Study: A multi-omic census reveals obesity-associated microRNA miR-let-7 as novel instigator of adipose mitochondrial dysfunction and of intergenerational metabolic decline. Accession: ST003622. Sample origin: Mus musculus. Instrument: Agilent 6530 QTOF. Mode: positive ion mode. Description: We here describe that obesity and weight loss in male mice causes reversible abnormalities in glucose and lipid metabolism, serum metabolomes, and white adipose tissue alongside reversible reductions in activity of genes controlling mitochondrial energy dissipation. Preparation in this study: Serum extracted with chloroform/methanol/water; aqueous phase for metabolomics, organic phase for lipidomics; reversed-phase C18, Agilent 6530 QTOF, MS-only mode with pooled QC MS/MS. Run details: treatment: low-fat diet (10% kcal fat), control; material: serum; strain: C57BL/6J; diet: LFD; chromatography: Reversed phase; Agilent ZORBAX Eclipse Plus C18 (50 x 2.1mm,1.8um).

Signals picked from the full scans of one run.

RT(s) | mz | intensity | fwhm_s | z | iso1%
170 | 203.053 | 8.3e2 | 11 | - | -
170 | 196.139 | 6.9e2 | 2 | - | -
170 | 156.042 | 1.6e3 | 7 | - | -
170 | 148.097 | 1.1e3 | 4 | - | -
170 | 154.967 | 1.5e3 | 4 | - | -
170 | 152.024 | 7.3e2 | 3 | - | -
171 | 417.115 | 8.5e2 | 3 | - | -
171 | 113.962 | 7.6e2 | 7 | - | -
172 | 139.964 | 1.9e3 | 10 | - | -
172 | 158.962 | 3.4e3 | 78 | - | -
172 | 263.077 | 9.5e2 | 2 | - | -
172 | 924.016 | 1.7e3 | 15 | - | -
172 | 109.076 | 9.6e2 | 3 | - | -
172 | 959.960 | 9.0e2 | 7 | - | -
172 | 234.951 | 7.2e2 | 8 | - | -
173 | 223.992 | 1.1e3 | 7 | - | -
173 | 184.983 | 8.0e2 | 6 | - | -
173 | 181.989 | 7.5e2 | 3 | - | -
173 | 207.985 | 1.1e3 | 26 | - | -
174 | 203.048 | 1.1e3 | 6 | - | -
174 | 223.106 | 7.0e2 | 5 | - | -
174 | 87.044 | 1.7e3 | 5 | - | -
174 | 224.129 | 1.3e3 | 5 | - | -
175 | 227.996 | 4.1e3 | 4 | - | -
175 | 204.122 | 9.1e2 | 14 | - | -
175 | 183.988 | 1.3e3 | 10 | - | -
175 | 212.020 | 1.0e3 | 4 | - | -
175 | 161.081 | 8.4e2 | 4 | - | -
175 | 82.021 | 6.9e2 | 3 | - | -
175 | 203.012 | 1.8e3 | 5 | - | -
175 | 96.961 | 7.7e2 | 13 | - | -
176 | 99.044 | 1.3e3 | 5 | - | -
176 | 223.988 | 1.1e3 | 4 | - | -
176 | 151.093 | 8.0e2 | 6 | - | -
176 | 340.158 | 1.3e3 | 7 | - | -
177 | 128.070 | 8.1e2 | 11 | - | -
177 | 245.150 | 8.0e2 | 8 | - | -
177 | 181.985 | 6.9e2 | 2 | - | -
177 | 127.039 | 8.0e2 | 5 | - | -
177 | 197.997 | 7.5e2 | 6 | - | -
177 | 61.038 | 1.1e3 | 6 | - | -
178 | 159.003 | 1.2e3 | 3 | - | -
178 | 146.075 | 1.0e3 | 7 | - | -
178 | 186.075 | 9.0e2 | 15 | - | -
179 | 154.970 | 1.4e3 | 8 | - | -
179 | 257.966 | 9.4e2 | 4 | - | -
179 | 144.063 | 7.3e2 | 5 | - | -
180 | 223.990 | 1.4e3 | 7 | - | -
180 | 142.054 | 7.3e2 | 4 | - | -
180 | 113.962 | 9.3e2 | 8 | - | -
180 | 959.961 | 7.9e2 | 8 | - | -
180 | 159.003 | 1.3e3 | 2 | - | -
180 | 193.928 | 7.3e2 | 2 | - | -
181 | 130.008 | 3.2e3 | 84 | - | -
181 | 154.966 | 1.3e3 | 3 | - | -
181 | 84.960 | 1.3e3 | 19 | - | -
181 | 136.051 | 2.3e3 | 31 | - | -
181 | 279.134 | 8.0e2 | 7 | - | -
181 | 228.042 | 7.9e2 | 5 | - | -
181 | 133.052 | 9.2e2 | 4 | - | -
181 | 90.008 | 8.4e2 | 9 | - | -
182 | 348.161 | 7.9e2 | 3 | - | -
182 | 119.087 | 7.1e2 | 12 | - | -
182 | 340.158 | 8.5e2 | 6 | - | -
182 | 441.295 | 6.8e2 | 12 | - | -
183 | 181.988 | 9.0e2 | 7 | - | -
183 | 146.070 | 9.1e2 | 2 | - | -
183 | 178.120 | 9.1e2 | 2 | - | -
183 | 184.984 | 7.6e2 | 3 | - | -
184 | 211.999 | 1.0e3 | 5 | - | -
184 | 161.017 | 7.5e2 | 8 | - | -
184 | 419.314 | 1.1e3 | 8 | - | -
184 | 253.027 | 1.1e3 | 6 | - | -
184 | 183.987 | 1.0e3 | 11 | - | -
184 | 263.077 | 9.4e2 | 12 | - | -
184 | 89.008 | 6.7e2 | 10 | - | -
185 | 124.087 | 1.4e3 | 32 | - | -
185 | 110.014 | 1.2e3 | 5 | - | -
185 | 186.077 | 7.5e2 | 5 | - | -
185 | 257.971 | 8.9e2 | 8 | - | -
186 | 97.969 | 3.5e3 | 68 | - | -
186 | 142.965 | 1.0e3 | 4 | - | -
186 | 140.961 | 8.4e2 | 3 | - | -
186 | 180.992 | 8.3e2 | 3 | - | -
186 | 181.989 | 7.7e2 | 3 | - | -
186 | 72.937 | 7.4e2 | 22 | - | -
187 | 184.988 | 7.1e2 | 4 | - | -
187 | 167.012 | 1.7e3 | 35 | - | -
187 | 263.076 | 7.0e2 | 6 | - | -
188 | 223.993 | 1.2e3 | 3 | - | -
188 | 257.968 | 8.3e2 | 5 | - | -
188 | 180.990 | 1.3e3 | 34 | - | -
189 | 234.949 | 8.1e2 | 6 | - | -
189 | 197.998 | 7.2e2 | 8 | - | -
189 | 143.959 | 6.7e2 | 13 | - | -
189 | 145.048 | 2.0e3 | 52 | - | -
189 | 61.038 | 1.1e3 | 12 | - | -
190 | 224.125 | 1.1e3 | 2 | - | -
190 | 959.965 | 1.0e3 | 28 | - | -
190 | 223.989 | 1.2e3 | 6 | - | -
190 | 203.052 | 1.0e3 | 18 | - | -
190 | 924.020 | 1.3e3 | 3 | - | -
190 | 159.968 | 1.0e3 | 12 | - | -
191 | 181.987 | 9.5e2 | 8 | - | -
191 | 156.968 | 6.8e2 | 2 | - | -
191 | 186.076 | 6.7e2 | 10 | - | -
192 | 139.964 | 1.8e3 | 8 | - | -
192 | 140.961 | 1.0e3 | 5 | - | -
192 | 245.147 | 7.2e2 | 3 | - | -
192 | 149.987 | 8.5e2 | 8 | - | -
193 | 159.002 | 1.4e3 | 13 | - | -
193 | 234.027 | 6.7e2 | 4 | - | -
193 | 81.521 | 3.2e3 | 81 | - | -
193 | 177.101 | 6.9e2 | 2 | - | -
193 | 179.990 | 3.3e3 | 64 | - | -
193 | 178.124 | 1.1e3 | 6 | - | -
193 | 152.024 | 1.1e3 | 10 | - | -
193 | 160.078 | 7.3e2 | 2 | - | -
194 | 128.070 | 7.4e2 | 12 | - | -
194 | 441.299 | 6.9e2 | 5 | - | -
194 | 122.964 | 1.5e3 | 48 | - | -
194 | 145.048 | 1.7e3 | 2 | - | -
194 | 139.964 | 1.3e3 | 8 | - | -
195 | 146.070 | 8.9e2 | 3 | - | -
195 | 128.068 | 7.2e2 | 11 | - | -
195 | 60.046 | 1.6e3 | 5 | - | -
195 | 223.992 | 1.2e3 | 6 | - | -
195 | 146.074 | 1.1e3 | 11 | - | -
195 | 294.013 | 7.0e2 | 3 | - | -
195 | 149.989 | 8.3e2 | 5 | - | -
195 | 116.072 | 7.3e2 | 6 | - | -
195 | 138.966 | 7.1e2 | 5 | - | -
195 | 419.311 | 6.7e2 | 3 | - | -
196 | 257.969 | 8.2e2 | 4 | - | -
196 | 181.985 | 8.2e2 | 3 | - | -
197 | 655.167 | 2.0e3 | 4 | 1 | 28
197 | 151.035 | 1.2e3 | 46 | - | -
197 | 207.985 | 1.2e3 | 15 | - | -
197 | 159.968 | 1.0e3 | 13 | - | -
197 | 82.022 | 7.4e2 | 4 | - | -
197 | 142.054 | 7.1e2 | 4 | - | -
198 | 140.964 | 8.2e2 | 2 | - | -
198 | 128.072 | 7.7e2 | 7 | - | -
198 | 109.944 | 6.7e2 | 7 | - | -
198 | 126.053 | 1.1e3 | 4 | - | -
198 | 160.073 | 6.7e2 | 5 | - | -
198 | 166.048 | 2.3e3 | 3 | - | -
198 | 69.034 | 2.3e3 | 3 | - | -
198 | 195.993 | 1.4e3 | 21 | - | -
199 | 170.081 | 1.6e3 | 3 | - | -
199 | 173.079 | 8.6e2 | 11 | - | -
199 | 131.930 | 7.6e2 | 12 | - | -
199 | 96.961 | 7.4e2 | 23 | - | -
199 | 110.011 | 1.4e3 | 14 | - | -
199 | 186.078 | 7.9e2 | 3 | - | -
199 | 61.039 | 1.0e3 | 4 | - | -
199 | 213.083 | 7.3e2 | 3 | - | -
200 | 90.008 | 8.9e2 | 6 | - | -
200 | 156.974 | 6.8e2 | 3 | - | -
201 | 116.976 | 1.7e3 | 49 | - | -
201 | 204.124 | 7.4e2 | 6 | - | -
201 | 245.149 | 1.2e3 | 9 | - | -
201 | 100.158 | 7.7e2 | 3 | - | -
201 | 178.122 | 1.6e3 | 7 | - | -
201 | 257.971 | 9.4e2 | 5 | - | -
202 | 336.069 | 2.0e3 | 3 | - | -
202 | 298.115 | 1.3e3 | 3 | - | -
202 | 113.964 | 7.1e2 | 14 | - | -
202 | 192.066 | 2.2e3 | 3 | - | -
202 | 136.056 | 1.6e3 | 3 | - | -
202 | 433.157 | 1.1e3 | 3 | - | -
202 | 437.175 | 7.7e2 | 3 | - | -
202 | 151.038 | 7.2e2 | 3 | - | -
202 | 83.059 | 7.1e2 | 5 | - | -
202 | 371.195 | 1.7e3 | 5 | 2 | 34
202 | 122.964 | 1.7e3 | 9 | - | -
202 | 142.961 | 1.3e3 | 50 | - | -
203 | 224.128 | 1.5e3 | 4 | - | -
203 | 181.987 | 7.1e2 | 6 | - | -
203 | 139.966 | 1.2e3 | 11 | - | -
203 | 371.692 | 7.6e2 | 5 | - | -
203 | 142.053 | 6.7e2 | 3 | - | -
203 | 223.990 | 1.4e3 | 12 | - | -
204 | 136.051 | 2.2e3 | 6 | - | -
204 | 127.039 | 8.1e2 | 6 | - | -
204 | 197.996 | 8.1e2 | 13 | - | -
204 | 103.041 | 6.8e2 | 4 | - | -
205 | 367.150 | 3.7e3 | 3 | - | -
205 | 184.985 | 1.1e3 | 19 | - | -
205 | 152.024 | 9.7e2 | 6 | - | -
205 | 103.037 | 8.9e2 | 4 | - | -
205 | 146.079 | 2.4e3 | 4 | - | -
205 | 183.988 | 1.1e3 | 15 | - | -
205 | 145.047 | 1.8e3 | 30 | - | -
205 | 131.930 | 1.1e3 | 2 | - | -
205 | 441.296 | 7.9e2 | 4 | - | -
206 | 207.987 | 8.7e2 | 6 | - | -
206 | 257.968 | 7.7e2 | 6 | - | -
206 | 173.078 | 9.8e2 | 5 | - | -
206 | 180.991 | 8.5e2 | 15 | - | -
